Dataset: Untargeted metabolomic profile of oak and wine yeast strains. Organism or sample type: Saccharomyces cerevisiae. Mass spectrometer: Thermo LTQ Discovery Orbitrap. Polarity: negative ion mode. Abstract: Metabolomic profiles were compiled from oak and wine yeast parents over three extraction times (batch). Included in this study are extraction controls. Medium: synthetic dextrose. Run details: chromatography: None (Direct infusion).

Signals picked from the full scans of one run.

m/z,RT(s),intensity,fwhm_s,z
216.919,7,3.9e4,13,-
72.859,7,3.3e4,8,-
330.851,7,2.6e5,7,-
326.578,7,2.1e5,10,-
656.571,7,1.2e5,2,-
164.046,7,1.0e5,7,-
72.944,7,4.2e4,6,-
72.935,7,3.2e4,7,-
496.045,7,2.7e4,2,-
87.045,7,2.4e4,4,-
655.755,8,4.1e5,5,-
163.958,8,8.3e4,6,-
326.602,8,4.6e4,2,-
81.644,8,2.6e4,7,-
655.712,8,3.4e5,3,-
656.028,8,2.8e5,3,-
655.500,8,1.6e5,3,1
163.952,8,7.9e4,3,-
655.424,8,6.5e4,3,-
72.857,8,4.6e4,5,-
72.841,8,3.0e4,3,-
96.960,9,1.1e7,3,-
194.928,9,2.2e6,7,-
79.958,9,1.2e6,7,-
227.202,9,1.0e6,8,1
656.144,9,5.8e5,2,-
98.956,9,4.9e5,8,-
216.909,9,4.4e5,8,-
655.888,9,3.9e5,3,-
311.168,9,1.8e5,9,1
281.248,9,1.3e5,10,-
164.028,9,1.2e5,6,-
325.184,9,1.2e5,11,-
171.139,9,1.1e5,7,-
253.217,9,1.1e5,7,-
102.056,9,9.6e4,11,-
466.773,9,9.4e4,6,-
488.755,9,6.6e4,5,-
72.922,9,4.4e4,5,-
287.223,9,3.4e4,5,-
656.015,9,4.7e5,6,-
655.797,9,3.1e5,4,-
91.040,9,2.6e5,5,-
196.923,9,1.9e5,7,-
234.878,9,1.5e5,8,-
352.833,9,1.4e5,7,-
504.729,9,1.3e5,5,-
370.803,9,9.7e4,6,-
655.563,9,9.5e4,4,-
163.945,9,8.8e4,5,-
98.965,9,7.5e4,9,-
297.153,9,6.6e4,10,-
326.552,9,5.3e4,4,-
233.882,9,3.9e4,4,-
655.777,10,3.7e5,4,-
655.405,10,8.6e4,4,-
299.259,10,8.0e4,8,-
72.882,10,6.8e4,8,-
199.170,10,6.6e4,8,-
655.186,10,3.1e4,4,-
656.207,10,4.4e5,3,-
656.316,10,2.3e5,4,-
164.058,10,7.3e4,9,-
81.953,10,5.9e4,6,-
339.200,10,4.6e4,8,-
72.923,10,4.1e4,5,-
89.025,11,4.5e5,14,-
368.807,11,4.3e5,7,-
164.035,11,9.1e4,4,-
164.049,11,8.0e4,7,-
434.929,11,4.5e4,9,-
195.927,11,4.0e4,5,-
96.960,11,1.1e7,5,-
232.883,11,2.4e6,8,-
194.937,11,6.1e5,7,-
655.848,11,3.1e5,4,2
71.014,11,2.4e5,16,-
314.979,11,2.4e5,12,-
59.014,11,2.0e5,14,-
656.398,11,1.7e5,3,-
78.959,11,1.4e5,12,-
254.958,11,8.4e4,11,-
163.993,11,7.9e4,8,-
265.148,11,7.5e4,9,-
164.011,11,6.8e4,6,-
272.056,11,6.4e4,6,-
196.932,11,4.9e4,4,-
178.963,11,4.7e4,11,-
130.088,11,4.4e4,10,-
88.041,11,4.1e4,11,-
452.899,11,3.8e4,6,-
164.098,11,3.6e4,4,-
116.072,11,2.6e4,9,-
655.534,12,1.1e5,7,-
72.881,12,8.0e4,9,-
486.173,12,3.8e4,2,-
656.263,12,3.8e5,3,-
495.042,12,1.7e5,11,-
656.583,12,1.3e5,4,-
164.053,12,1.0e5,5,-
406.763,12,6.1e4,5,-
72.938,12,3.1e4,7,-
277.023,12,5.6e5,6,1
655.952,12,4.4e5,5,-
655.989,12,3.3e5,6,-
655.818,12,2.7e5,4,-
164.006,12,1.0e5,8,-
163.955,12,1.0e5,10,-
655.452,12,1.0e5,3,-
72.889,12,6.4e4,12,-
280.985,12,4.9e4,10,-
131.035,12,4.7e4,15,-
215.033,12,3.5e4,5,-
656.107,13,4.5e5,3,-
87.009,13,9.4e4,15,-
163.971,13,7.0e4,4,-
656.380,13,6.8e4,4,-
164.071,13,6.2e4,9,-
655.830,13,3.5e5,5,-
163.960,13,9.9e4,3,-
163.935,13,7.9e4,8,-
72.864,13,7.5e4,4,-
72.851,13,5.9e4,12,-
72.871,13,5.4e4,15,-
677.497,13,3.5e4,5,-
96.970,14,5.1e5,12,-
145.062,14,4.0e5,14,-
146.046,14,3.6e5,7,-
134.916,14,2.2e5,11,-
450.902,14,1.7e5,8,-
270.839,14,1.3e5,11,-
206.937,14,1.1e5,6,-
132.030,14,9.9e4,6,-
163.964,14,9.5e4,7,-
72.843,14,7.5e4,3,-
72.875,14,7.3e4,14,-
163.915,14,7.1e4,9,-
326.591,14,6.7e4,6,-
72.868,14,5.7e4,6,-
244.893,14,5.7e4,7,-
163.887,14,5.7e4,4,-
326.109,14,5.5e4,4,-
308.795,14,5.0e4,8,-
72.848,14,5.0e4,5,-
72.832,14,3.9e4,3,-
72.828,14,3.7e4,5,-
364.064,14,2.9e4,3,-
277.033,14,4.5e5,6,1
655.770,14,4.3e5,4,-
655.665,14,3.5e5,5,-
326.570,14,2.1e5,4,-
224.948,14,1.2e5,8,-
143.035,14,1.2e5,17,-
168.991,14,1.1e5,8,-
325.125,14,1.1e5,7,-
72.857,14,7.6e4,4,-
352.935,14,7.4e4,8,-
72.845,14,5.2e4,13,-
319.925,14,4.1e4,4,-
281.969,14,3.5e4,4,-
179.056,15,6.0e5,14,-
655.624,15,3.8e5,3,-
655.871,15,3.2e5,8,-
655.681,15,2.7e5,5,-
655.362,15,1.2e5,2,-
174.088,15,1.1e5,8,-
655.470,15,1.0e5,5,-
194.947,15,9.4e4,7,-
163.941,15,8.3e4,6,-
163.909,15,8.3e4,4,-
163.922,15,8.3e4,2,-
184.002,15,8.1e4,5,-
72.846,15,6.2e4,5,-
163.893,15,6.2e4,4,-
72.861,15,5.5e4,10,-
72.863,15,5.2e4,10,-
679.405,15,5.0e4,5,-
236.056,15,4.2e4,15,-
486.185,15,4.2e4,4,-
81.640,15,3.0e4,4,-
359.119,15,3.3e5,7,-
655.427,15,1.3e5,5,-
131.083,15,1.0e5,18,-
326.604,15,7.4e4,5,-
163.929,15,7.1e4,11,-
72.853,15,6.6e4,4,-
72.838,15,4.9e4,2,-
308.198,15,2.3e4,3,-
326.559,16,2.1e5,3,-
156.991,16,1.1e5,8,-
314.988,16,6.6e4,7,-
397.075,16,5.9e4,8,-
655.307,16,4.2e4,4,-
700.106,16,4.0e4,4,-
81.642,16,2.3e4,3,-
656.034,16,3.3e5,5,-
655.730,16,2.8e5,2,2
326.553,16,1.7e5,2,-
163.996,16,9.5e4,3,-
163.936,16,5.3e4,4,-
